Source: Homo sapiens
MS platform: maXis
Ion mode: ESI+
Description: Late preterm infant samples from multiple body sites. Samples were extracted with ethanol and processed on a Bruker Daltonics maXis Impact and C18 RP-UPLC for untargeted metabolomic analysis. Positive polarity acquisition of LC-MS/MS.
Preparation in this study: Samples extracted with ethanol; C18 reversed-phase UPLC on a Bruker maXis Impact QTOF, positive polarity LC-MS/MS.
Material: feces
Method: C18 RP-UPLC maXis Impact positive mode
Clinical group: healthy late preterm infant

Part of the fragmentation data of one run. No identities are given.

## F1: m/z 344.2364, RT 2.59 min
89.062 (97); 90.067 (5); 105.036 (73)
106.041 (9); 107.070 (4); 123.047 (9)
133.089 (91); 147.085 (4); 152.064 (4)
153.058 (7); 163.080 (100); 164.084 (15)
177.116 (26); 185.087 (15); 221.146 (4)
246.050 (8); 258.051 (7); 283.180 (4)
294.056 (5); 306.059 (4); 327.212 (12)

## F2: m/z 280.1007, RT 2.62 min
92.051 (38); 93.056 (4); 95.062 (4)
107.062 (2); 108.047 (59); 109.050 (4)
110.062 (6); 120.058 (2); 122.074 (9)
123.081 (4); 124.090 (100); 125.077 (3)
125.092 (8); 156.015 (49); 157.018 (4)
186.038 (13); 204.049 (59); 205.052 (5)
206.046 (3); 213.119 (19); 214.122 (3)
280.101 (2)

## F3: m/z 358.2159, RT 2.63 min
87.046 (20); 89.062 (41); 103.041 (100)
103.078 (4); 104.045 (5); 105.037 (4)
121.088 (2); 131.074 (11); 133.089 (40)
134.092 (2); 147.069 (9); 163.079 (5)
163.101 (3); 175.101 (9); 177.116 (11)
207.130 (3); 209.145 (3); 235.122 (2)
305.165 (3); 341.188 (3)

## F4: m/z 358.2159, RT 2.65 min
87.046 (25); 89.062 (38); 103.041 (100)
103.078 (5); 104.045 (5); 105.036 (6)
121.089 (3); 131.074 (11); 133.089 (39)
134.093 (2); 147.068 (8); 163.081 (5)
163.099 (3); 175.100 (8); 177.116 (9)
191.097 (2); 207.128 (3); 209.143 (2)
305.165 (3); 341.193 (2)

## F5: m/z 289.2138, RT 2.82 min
95.089 (5); 103.054 (5); 105.072 (9)
107.051 (29); 111.083 (4); 116.074 (4)
117.070 (5); 121.069 (5); 123.049 (5)
133.068 (6); 133.104 (5); 135.082 (29)
149.061 (4); 151.079 (4); 152.056 (6)
153.096 (4); 154.066 (7); 158.121 (8)
163.080 (18); 167.075 (100); 168.079 (9)
180.081 (16); 187.088 (4); 189.048 (6)
195.107 (20); 201.051 (4); 215.066 (6)
233.074 (14)

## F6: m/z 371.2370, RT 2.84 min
87.046 (3); 89.062 (100); 90.066 (4)
105.038 (3); 105.074 (3); 133.090 (61)
149.062 (6); 153.062 (3); 177.117 (9)
183.080 (3); 187.032 (3); 193.139 (3)
205.097 (4); 212.086 (4); 217.079 (4)
233.077 (4); 327.213 (4); 353.220 (3)
369.199 (11)

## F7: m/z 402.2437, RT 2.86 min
87.046 (19); 89.062 (43); 103.042 (100)
103.078 (3); 104.045 (4); 121.089 (2)
131.073 (11); 133.089 (40); 134.092 (3)
147.069 (9); 163.101 (4); 175.101 (8)
177.117 (12); 191.096 (3); 207.128 (3)
219.128 (2); 235.123 (2); 349.193 (14)
385.217 (4)

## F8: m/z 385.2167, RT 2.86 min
87.046 (23); 89.062 (40); 103.041 (100)
103.078 (4); 104.045 (5); 121.091 (2)
131.074 (9); 133.089 (31); 147.068 (5)
163.104 (2); 175.102 (5); 177.117 (6)

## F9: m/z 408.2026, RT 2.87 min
349.193 (100); 350.195 (17); 351.198 (3)
408.203 (72)

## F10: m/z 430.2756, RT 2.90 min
85.032 (35); 103.043 (46); 105.038 (43)
133.090 (53); 133.103 (58); 151.044 (67)
159.121 (41); 181.052 (48); 233.083 (84)
273.079 (36); 303.096 (100)

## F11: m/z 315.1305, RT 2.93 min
105.036 (33); 106.040 (2); 149.064 (100)
150.067 (10); 193.142 (2)

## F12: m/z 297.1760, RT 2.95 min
83.051 (6); 93.072 (5); 95.053 (6)
99.048 (6); 105.034 (7); 105.073 (6)
109.068 (8); 121.068 (6); 125.064 (6)
131.088 (8); 133.102 (6); 135.050 (8)
135.085 (5); 137.063 (7); 137.107 (7)
149.027 (7); 149.064 (7); 165.102 (6)
191.119 (6); 215.029 (9); 245.037 (5)
251.185 (5); 261.164 (9); 279.176 (27)
280.179 (7); 281.193 (5); 295.156 (18)
297.176 (100)
